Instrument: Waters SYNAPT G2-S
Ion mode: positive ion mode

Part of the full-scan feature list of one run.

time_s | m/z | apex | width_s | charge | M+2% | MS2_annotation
582 | 773.5154 | 3.6e3 | 30 | - | - |
586 | 828.5374 | 1.3e5 | 12 | 1 | - |
586 | 830.5514 | 8.2e4 | 12 | 1 | - |
586 | 837.6809 | 7.1e4 | 12 | - | - |
586 | 806.5596 | 6.9e4 | 12 | - | - |
586 | 812.5390 | 6.0e4 | 16 | 1 | - |
586 | 658.6104 | 6.0e4 | 16 | 1 | - |
586 | 781.6175 | 5.6e4 | 16 | 1 | - |
586 | 810.5252 | 5.4e4 | 16 | 1 | - |
586 | 807.6333 | 4.4e4 | 16 | 1 | - |
586 | 618.6178 | 4.4e4 | 21 | 1 | 9 |
586 | 804.5471 | 4.1e4 | 12 | 1 | - |
586 | 826.5148 | 3.8e4 | 17 | - | - |
586 | 809.6475 | 2.2e4 | 16 | - | - |
586 | 788.5410 | 2.0e4 | 21 | - | - |
586 | 824.6118 | 2.0e4 | 16 | 1 | - |
586 | 822.5255 | 1.5e4 | 16 | 1 | - |
586 | 833.6478 | 1.4e4 | 29 | - | - |
586 | 840.5343 | 1.3e4 | 16 | - | - |
586 | 674.5838 | 1.1e4 | 21 | 1 | - |
586 | 589.4582 | 9.8e3 | 12 | - | - |
586 | 815.5593 | 8.8e3 | 21 | - | - |
586 | 799.5345 | 8.5e3 | 33 | - | - |
586 | 825.5548 | 6.5e3 | 17 | - | - |
586 | 774.5253 | 6.5e3 | 21 | - | - |
586 | 799.5984 | 5.3e3 | 43 | - | - |
586 | 167.9933 | 5.0e3 | 26 | - | - |
586 | 836.4852 | 4.6e3 | 21 | - | - |
586 | 780.5922 | 4.2e3 | 51 | - | - |
586 | 776.6144 | 4.0e3 | 21 | - | - |
586 | 645.4829 | 2.8e3 | 21 | - | - |
586 | 833.5484 | 2.7e3 | 38 | - | - |
586 | 805.5072 | 2.6e3 | 26 | - | - |
586 | 849.5307 | 2.6e3 | 25 | - | - |
591 | 284.2948 | 9.6e5 | 21 | 1 | - |
591 | 768.4752 | 9.3e3 | 38 | - | - |
591 | 818.5544 | 8.2e3 | 26 | - | - |
591 | 780.5153 | 8.0e3 | 17 | 1 | - |
591 | 636.6284 | 5.7e3 | 21 | 1 | - |
591 | 689.4950 | 3.6e3 | 21 | - | - |
591 | 350.2540 | 2.1e3 | 50 | - | - |
595 | 310.3103 | 5.7e5 | 12 | - | - |
595 | 298.3102 | 1.5e4 | 25 | - | - |
595 | 124.0870 | 6.7e3 | 67 | - | - |
595 | 756.5163 | 2.7e3 | 24 | - | - |
600 | 793.5626 | 1.3e4 | 17 | - | - |
600 | 809.5405 | 1.1e4 | 22 | - | - |
600 | 171.1490 | 3.0e3 | 50 | - | - |
600 | 229.1409 | 2.8e3 | 59 | - | - |
600 | 217.1045 | 2.4e3 | 55 | - | - |
600 | 279.0930 | 2.4e3 | 68 | - | - |
600 | 357.1465 | 2.3e3 | 21 | - | - |
603 | 773.6523 | 4.0e4 | 16 | 1 | 16 | SM 39:1;O2, C44H89N2O6P [M+H]+
603 | 802.6316 | 1.1e4 | 33 | 1 | - |
603 | 826.5425 | 6.0e3 | 16 | - | - |
603 | 378.3248 | 4.0e3 | 12 | - | - |
603 | 771.4817 | 2.6e3 | 26 | - | - |
603 | 846.5655 | 2.1e3 | 46 | - | - |
608 | 812.5395 | 1.9e5 | 12 | 1 | 17 |
608 | 413.2655 | 7.9e4 | 16 | - | - |
608 | 838.5556 | 7.7e4 | 16 | 1 | - |
608 | 790.5578 | 6.6e4 | 12 | 1 | - |
608 | 796.5443 | 6.4e4 | 16 | 1 | - |
608 | 667.5266 | 3.9e4 | 16 | - | - |
608 | 836.5379 | 2.8e4 | 16 | 1 | - |
608 | 820.5443 | 2.7e4 | 16 | 1 | - |
608 | 780.5503 | 2.6e4 | 16 | 1 | - |
608 | 794.5298 | 2.6e4 | 12 | 1 | - |
608 | 795.6343 | 2.3e4 | 16 | - | - |
608 | 796.6277 | 2.2e4 | 16 | - | - |
608 | 822.5618 | 2.2e4 | 29 | 1 | - |
608 | 844.5433 | 2.2e4 | 16 | 1 | - |
608 | 798.5620 | 2.0e4 | 16 | 1 | - |
608 | 447.2859 | 1.8e4 | 16 | 1 | - |
608 | 808.5809 | 1.7e4 | 16 | 1 | - |
608 | 821.6499 | 1.7e4 | 16 | 1 | - |
608 | 816.5731 | 1.7e4 | 16 | 1 | - |
608 | 824.6150 | 1.5e4 | 16 | - | - |
608 | 774.5606 | 1.5e4 | 12 | 1 | - |
608 | 756.5519 | 1.4e4 | 12 | - | - |
608 | 818.5309 | 1.3e4 | 21 | - | - |
608 | 811.6047 | 1.1e4 | 21 | - | - |
608 | 748.6200 | 1.0e4 | 12 | 1 | - |
608 | 824.5727 | 9.5e3 | 24 | 1 | - |
608 | 834.5866 | 9.2e3 | 21 | 1 | - |
608 | 645.4305 | 8.1e3 | 21 | - | - |
608 | 805.5540 | 6.8e3 | 16 | - | - |
608 | 431.3128 | 5.9e3 | 33 | - | - |
608 | 831.5153 | 4.1e3 | 24 | - | - |
608 | 629.4375 | 3.2e3 | 34 | - | - |
608 | 848.5304 | 3.1e3 | 38 | - | - |
608 | 806.5282 | 2.3e3 | 29 | - | - |
612 | 269.2259 | 2.6e4 | 42 | - | - |
612 | 401.3407 | 7.8e3 | 21 | - | - |
612 | 848.5807 | 2.3e3 | 41 | 1 | - |
615 | 829.5566 | 2.6e4 | 12 | - | - |
615 | 750.5114 | 1.9e4 | 46 | - | - |
615 | 780.5127 | 9.6e3 | 21 | - | - |
615 | 103.9558 | 3.6e3 | 70 | - | - |
615 | 144.9822 | 2.2e3 | 70 | - | - |
